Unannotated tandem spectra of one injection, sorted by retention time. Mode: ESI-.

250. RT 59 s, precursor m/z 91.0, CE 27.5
minor (<20%) | 58.9 70.9 88.9
major (>20%) | 91.0

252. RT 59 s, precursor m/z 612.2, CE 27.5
major (>20%) | 195.9 415.2

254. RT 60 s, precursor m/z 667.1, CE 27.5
minor (<20%) | 323.1 324.1 383.2 384.2 425.0 426.1 442.7 443.3 444.0 485.2 486.0 545.1 587.1 588.0 605.4 606.1 647.0 648.0
major (>20%) | 341.0 342.1 503.0 504.0

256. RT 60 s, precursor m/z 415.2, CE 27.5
minor (<20%) | 131.0 143.1 161.0 235.0 253.0 263.1 280.8 323.1 340.9
major (>20%) | 179.0 221.0

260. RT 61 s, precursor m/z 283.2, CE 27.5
minor (<20%) | 152.0
major (>20%) | 150.9

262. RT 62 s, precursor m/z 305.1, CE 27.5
major (>20%) | 110.9

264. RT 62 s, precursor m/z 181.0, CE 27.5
minor (<20%) | 122.0 136.9 139.0
major (>20%) | 138.0 181.0

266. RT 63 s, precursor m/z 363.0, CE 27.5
major (>20%) | 181.0

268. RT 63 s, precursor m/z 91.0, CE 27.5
minor (<20%) | 59.0 71.0 89.0
major (>20%) | 90.9

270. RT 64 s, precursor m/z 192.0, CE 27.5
major (>20%) | 148.0

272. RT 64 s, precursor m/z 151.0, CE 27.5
minor (<20%) | 122.9 136.1 142.7
major (>20%) | 50.2 100.0 151.0

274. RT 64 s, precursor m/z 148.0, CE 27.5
minor (<20%) | 104.0 119.0 120.0 130.0
major (>20%) | 148.0

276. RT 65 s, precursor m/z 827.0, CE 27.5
minor (<20%) | 604.9 664.3 767.0 809.0
major (>20%) | 323.2 502.9 545.1 587.0 665.0 707.2 749.1

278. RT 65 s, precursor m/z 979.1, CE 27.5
minor (<20%) | 323.1 502.8 707.2 749.1 767.1
major (>20%) | 665.0 827.0

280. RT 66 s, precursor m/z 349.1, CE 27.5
minor (<20%) | 145.0 289.2
major (>20%) | 187.1 259.2

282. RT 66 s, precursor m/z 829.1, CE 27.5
minor (<20%) | 324.2 340.9 425.0 504.1 545.3 546.3 588.1 604.3 606.0 707.3 708.3 749.1 750.2 767.0 768.1
major (>20%) | 323.0 503.0 587.0 605.0 665.1 666.1

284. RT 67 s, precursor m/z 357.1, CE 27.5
minor (<20%) | 278.1
major (>20%) | 277.1

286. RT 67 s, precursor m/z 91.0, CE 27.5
minor (<20%) | 59.0 71.0 89.1
major (>20%) | 91.0

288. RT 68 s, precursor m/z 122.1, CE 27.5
minor (<20%) | 77.9
major (>20%) | 121.9

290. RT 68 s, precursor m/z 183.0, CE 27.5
major (>20%) | 164.9

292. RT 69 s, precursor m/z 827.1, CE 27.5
minor (<20%) | 340.9 383.2 442.8 485.1 545.3 587.0 604.9 707.3 748.4
major (>20%) | 503.0 665.1 749.0 767.0

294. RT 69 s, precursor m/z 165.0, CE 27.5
minor (<20%) | 121.0 138.0 149.0
major (>20%) | 136.9 164.9

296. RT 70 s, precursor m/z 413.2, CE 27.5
minor (<20%) | 143.2 158.0 189.2 216.2 283.2 331.9 341.2 353.4 374.2 378.1 395.4
major (>20%) | 161.0 323.0 383.0

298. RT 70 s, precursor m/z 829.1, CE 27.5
minor (<20%) | 324.1 341.0 442.9 485.2 502.5 504.2 545.2 546.3 587.0 588.0 604.9 707.3 708.3 749.1 750.0 767.0 768.1
major (>20%) | 323.1 503.1 665.0 666.0

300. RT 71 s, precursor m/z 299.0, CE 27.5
major (>20%) | 167.0

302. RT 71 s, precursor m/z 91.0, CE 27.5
minor (<20%) | 59.0 70.9 89.0
major (>20%) | 90.9

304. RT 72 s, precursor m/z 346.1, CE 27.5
minor (<20%) | 211.9
major (>20%) | 210.9

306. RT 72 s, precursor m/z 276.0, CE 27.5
minor (<20%) | 156.1 216.0 257.9
major (>20%) | 101.0 114.1 160.8 185.9

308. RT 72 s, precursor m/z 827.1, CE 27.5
minor (<20%) | 340.9 383.2 442.8 485.2 545.3 587.0 604.8 707.3
major (>20%) | 503.1 665.0 749.0 766.9

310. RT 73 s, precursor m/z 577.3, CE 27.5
minor (<20%) | 221.1 262.7 280.6 323.3 384.2 407.2 416.2 425.0 443.0 486.8
major (>20%) | 178.9 341.0 383.2 397.1 415.2

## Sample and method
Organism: Rattus norvegicus
Acquired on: Thermo Q Exactive Orbitrap
Study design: Study of cerebral metabolite pools in rat brain after acute cocaine injection and after withdrawal following repeated cocaine, compared with controls.
Material: brain tissue
Method: negative mode, reversed phase C18-PFP
Run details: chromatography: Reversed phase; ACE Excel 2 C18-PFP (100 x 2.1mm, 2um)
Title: Cocaine administration and withdrawal
